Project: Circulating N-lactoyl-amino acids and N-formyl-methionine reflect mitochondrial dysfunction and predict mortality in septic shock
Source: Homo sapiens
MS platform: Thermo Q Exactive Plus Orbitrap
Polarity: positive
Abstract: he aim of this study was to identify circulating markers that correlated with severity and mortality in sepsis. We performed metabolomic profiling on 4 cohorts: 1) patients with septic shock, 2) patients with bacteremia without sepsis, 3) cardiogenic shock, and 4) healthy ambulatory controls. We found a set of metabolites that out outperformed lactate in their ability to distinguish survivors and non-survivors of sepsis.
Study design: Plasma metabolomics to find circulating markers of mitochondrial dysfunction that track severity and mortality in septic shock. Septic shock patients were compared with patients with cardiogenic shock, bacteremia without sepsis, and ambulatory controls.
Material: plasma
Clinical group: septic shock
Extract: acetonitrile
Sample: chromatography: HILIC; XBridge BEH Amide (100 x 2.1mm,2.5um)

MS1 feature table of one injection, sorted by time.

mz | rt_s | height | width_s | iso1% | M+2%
389.136 | 308 | 9.3e5 | 12 | - | -
481.132 | 308 | 8.6e5 | 21 | - | -
383.116 | 308 | 8.0e5 | 13 | - | -
319.107 | 308 | 7.9e5 | 5 | - | -
150.077 | 308 | 7.6e5 | 6 | - | -
166.070 | 308 | 7.0e5 | 6 | - | -
156.077 | 308 | 6.1e5 | 17 | - | -
509.164 | 308 | 5.9e5 | 6 | - | -
240.095 | 308 | 5.4e5 | 5 | - | -
132.102 | 308 | 5.3e5 | 19 | - | -
221.113 | 308 | 5.1e5 | 6 | - | -
239.106 | 308 | 5.1e5 | 7 | - | -
245.150 | 308 | 4.8e5 | 16 | - | -
115.050 | 308 | 4.7e5 | 5 | - | -
504.207 | 308 | 4.6e5 | 5 | - | -
396.150 | 308 | 4.6e5 | 7 | - | -
648.335 | 308 | 4.6e5 | 5 | - | -
626.353 | 308 | 4.3e5 | 5 | - | -
87.044 | 308 | 3.9e5 | 6 | - | -
261.088 | 308 | 3.9e5 | 6 | - | -
218.114 | 308 | 3.7e5 | 5 | - | -
144.066 | 308 | 3.6e5 | 9 | - | -
110.071 | 308 | 3.2e5 | 6 | - | -
365.076 | 308 | 3.1e5 | 5 | - | -
232.052 | 308 | 2.9e5 | 5 | - | -
201.087 | 308 | 2.8e5 | 5 | - | -
325.143 | 308 | 2.7e5 | 5 | - | -
126.055 | 308 | 2.6e5 | 9 | - | -
395.156 | 308 | 2.6e5 | 12 | - | -
126.066 | 308 | 2.5e5 | 5 | - | -
454.601 | 308 | 2.3e5 | 7 | - | -
119.049 | 308 | 2.3e5 | 8 | - | -
220.118 | 308 | 2.2e5 | 6 | - | -
99.044 | 308 | 2.2e5 | 10 | - | -
423.126 | 308 | 2.1e5 | 5 | - | -
96.044 | 308 | 1.9e5 | 7 | - | -
243.095 | 308 | 1.7e5 | 6 | - | -
144.982 | 308 | 1.7e5 | 13 | - | -
335.102 | 308 | 1.6e5 | 12 | - | -
283.116 | 308 | 1.6e5 | 6 | - | -
557.103 | 308 | 1.5e5 | 8 | - | -
347.181 | 308 | 1.4e5 | 6 | - | -
206.102 | 308 | 1.3e5 | 16 | - | -
194.048 | 308 | 1.3e5 | 6 | - | -
168.066 | 308 | 1.2e5 | 6 | - | -
99.067 | 308 | 9.8e4 | 18 | - | -
217.118 | 308 | 7.9e4 | 15 | - | -
115.062 | 308 | 6.4e4 | 5 | - | -
241.070 | 309 | 1.2e6 | 10 | 20 | -
275.081 | 309 | 6.7e5 | 8 | - | -
177.033 | 309 | 6.2e5 | 5 | - | -
554.144 | 309 | 5.8e5 | 5 | - | -
133.060 | 309 | 5.7e5 | 6 | - | -
111.055 | 309 | 5.2e5 | 15 | - | -
123.055 | 309 | 4.9e5 | 6 | - | -
490.174 | 309 | 4.4e5 | 7 | 25 | -
272.076 | 309 | 3.9e5 | 6 | - | -
326.151 | 309 | 2.8e5 | 5 | - | -
328.139 | 309 | 2.7e5 | 5 | - | -
238.074 | 309 | 2.0e5 | 7 | - | -
205.097 | 309 | 1.6e5 | 10 | - | -
210.073 | 309 | 1.5e5 | 7 | - | -
155.043 | 309 | 1.3e5 | 9 | - | -
293.098 | 309 | 1.3e5 | 7 | - | -
408.179 | 309 | 1.1e5 | 9 | - | -
388.133 | 309 | 7.8e4 | 9 | - | -
483.127 | 309 | 6.4e4 | 14 | - | -
145.050 | 311 | 1.1e6 | 8 | - | -
89.042 | 311 | 7.3e5 | 8 | - | -
312.111 | 311 | 7.2e5 | 3 | - | -
225.047 | 311 | 7.1e5 | 10 | - | -
163.060 | 311 | 6.5e5 | 9 | - | -
97.028 | 311 | 6.1e5 | 8 | - | -
151.070 | 311 | 6.1e5 | 8 | - | -
127.039 | 311 | 5.3e5 | 8 | - | -
203.063 | 311 | 4.7e5 | 9 | - | -
317.056 | 311 | 4.0e5 | 12 | - | -
102.045 | 311 | 3.4e5 | 7 | - | -
150.058 | 311 | 3.3e5 | 10 | - | -
318.131 | 311 | 3.3e5 | 3 | - | -
168.096 | 311 | 3.0e5 | 10 | - | -
586.358 | 311 | 2.7e5 | 5 | - | -
169.080 | 311 | 2.7e5 | 7 | - | -
203.114 | 311 | 2.6e5 | 9 | - | -
175.071 | 311 | 2.3e5 | 6 | - | -
365.105 | 311 | 2.2e5 | 8 | - | -
203.066 | 311 | 2.2e5 | 8 | - | -
337.142 | 311 | 2.0e5 | 15 | - | -
109.029 | 311 | 2.0e5 | 8 | - | -
116.114 | 311 | 1.9e5 | 15 | - | -
591.314 | 311 | 1.9e5 | 6 | - | -
158.045 | 311 | 1.8e5 | 5 | - | -
291.119 | 311 | 1.6e5 | 12 | - | -
202.956 | 311 | 1.0e5 | 9 | - | -
169.986 | 311 | 8.9e4 | 5 | - | -
133.032 | 311 | 7.6e4 | 14 | - | -
436.035 | 312 | 1.3e6 | 6 | 15 | -
370.064 | 312 | 7.3e5 | 5 | 19 | -
517.063 | 312 | 5.3e5 | 5 | - | -
254.088 | 312 | 2.2e5 | 7 | - | -
160.060 | 312 | 2.0e5 | 9 | - | -
357.278 | 312 | 1.9e5 | 5 | - | -
209.081 | 312 | 1.7e5 | 7 | - | -
178.071 | 312 | 1.6e5 | 6 | - | -
185.103 | 312 | 1.2e5 | 7 | - | -
89.035 | 312 | 1.2e5 | 6 | - | -
339.038 | 312 | 1.1e5 | 6 | - | -
140.068 | 312 | 8.0e4 | 5 | - | -
576.168 | 313 | 6.2e5 | 5 | - | -
211.077 | 313 | 5.3e5 | 12 | - | -
269.074 | 313 | 4.0e5 | 5 | - | -
218.139 | 313 | 3.6e5 | 5 | - | -
315.082 | 313 | 3.5e5 | 6 | - | -
463.157 | 313 | 3.0e5 | 5 | - | -
329.157 | 313 | 1.6e5 | 10 | - | -
180.069 | 313 | 1.3e5 | 8 | - | -
161.128 | 313 | 1.3e5 | 18 | - | -
198.076 | 313 | 1.2e5 | 10 | - | -
431.221 | 313 | 1.0e5 | 8 | - | -
132.066 | 314 | 1.0e6 | 7 | - | -
283.140 | 314 | 9.3e5 | 6 | - | -
203.043 | 314 | 6.4e5 | 10 | - | -
203.045 | 314 | 4.7e5 | 12 | - | -
190.071 | 314 | 4.7e5 | 5 | - | -
574.084 | 314 | 4.4e5 | 5 | - | -
281.113 | 314 | 4.2e5 | 5 | - | -
120.066 | 314 | 3.1e5 | 12 | - | -
379.601 | 314 | 2.6e5 | 3 | - | -
188.092 | 314 | 2.6e5 | 12 | - | -
209.065 | 314 | 2.1e5 | 6 | - | -
190.094 | 314 | 2.0e5 | 5 | - | -
227.083 | 314 | 1.8e5 | 9 | - | -
257.074 | 314 | 1.8e5 | 5 | - | -
390.138 | 314 | 1.8e5 | 9 | - | -
285.117 | 314 | 1.7e5 | 7 | - | -
390.105 | 314 | 1.7e5 | 8 | - | -
273.102 | 314 | 1.4e5 | 5 | - | -
396.126 | 314 | 1.2e5 | 7 | - | -
479.202 | 314 | 1.1e5 | 13 | - | -
223.081 | 314 | 9.1e4 | 7 | - | -
501.198 | 314 | 9.0e4 | 8 | - | -
716.244 | 314 | 8.3e4 | 9 | - | -
258.119 | 314 | 8.1e4 | 6 | - | -
260.149 | 314 | 8.1e4 | 9 | - | -
758.194 | 315 | 1.3e6 | 6 | 41 | 16
114.066 | 315 | 7.4e5 | 49 | - | -
132.077 | 315 | 6.5e5 | 6 | - | -
366.116 | 315 | 5.6e5 | 4 | - | -
397.122 | 315 | 5.3e5 | 8 | - | -
190.107 | 315 | 5.2e5 | 8 | - | -
343.064 | 315 | 4.9e5 | 5 | - | -
391.101 | 315 | 4.8e5 | 7 | - | -
162.112 | 315 | 4.2e5 | 7 | - | -
221.063 | 315 | 3.7e5 | 12 | - | -
197.053 | 315 | 3.0e5 | 9 | - | -
119.082 | 315 | 2.8e5 | 10 | - | -
359.124 | 315 | 2.5e5 | 9 | - | -
208.118 | 315 | 2.3e5 | 6 | - | -
780.176 | 315 | 2.0e5 | 4 | - | -
202.069 | 315 | 1.8e5 | 4 | - | -
347.095 | 315 | 1.7e5 | 7 | - | -
254.100 | 315 | 1.6e5 | 5 | - | -
430.161 | 315 | 1.3e5 | 13 | - | -
403.142 | 315 | 1.3e5 | 6 | - | -
224.095 | 315 | 1.1e5 | 16 | - | -
175.119 | 315 | 1.1e5 | 16 | - | -
147.113 | 315 | 1.1e5 | 15 | - | -
187.108 | 315 | 9.5e4 | 8 | - | -
288.087 | 315 | 9.2e4 | 7 | - | -
289.072 | 315 | 8.5e4 | 6 | - | -
306.106 | 315 | 8.2e4 | 5 | - | -
386.124 | 315 | 7.9e4 | 9 | - | -
330.098 | 315 | 7.1e4 | 7 | - | -
214.119 | 315 | 6.6e4 | 9 | - | -
246.153 | 315 | 6.3e4 | 8 | - | -
98.071 | 315 | 6.3e4 | 12 | - | -
344.134 | 316 | 1.2e6 | 6 | 15 | -
240.061 | 316 | 1.0e6 | 5 | - | -
127.050 | 316 | 9.2e5 | 6 | - | -
271.092 | 316 | 8.2e5 | 5 | - | -
280.091 | 316 | 7.0e5 | 4 | - | -
205.118 | 316 | 6.9e5 | 7 | - | -
202.082 | 316 | 6.7e5 | 5 | - | -
350.154 | 316 | 4.9e5 | 5 | - | -
302.121 | 316 | 4.8e5 | 5 | - | -
191.103 | 316 | 4.5e5 | 7 | - | -
265.105 | 316 | 3.6e5 | 7 | - | -
139.050 | 316 | 2.6e5 | 5 | - | -
281.100 | 316 | 2.2e5 | 5 | - | -
112.051 | 316 | 2.2e5 | 5 | - | -
308.141 | 316 | 1.8e5 | 5 | - | -
81.045 | 316 | 1.5e5 | 16 | - | -
136.062 | 316 | 1.2e5 | 5 | - | -
474.187 | 316 | 7.9e4 | 6 | - | -
172.097 | 316 | 7.2e4 | 8 | - | -
245.161 | 318 | 1.2e6 | 6 | 10 | -
208.100 | 318 | 1.2e6 | 5 | - | -
286.159 | 318 | 1.1e6 | 5 | - | -
334.140 | 318 | 5.9e5 | 5 | - | -
258.109 | 318 | 2.8e5 | 5 | - | -
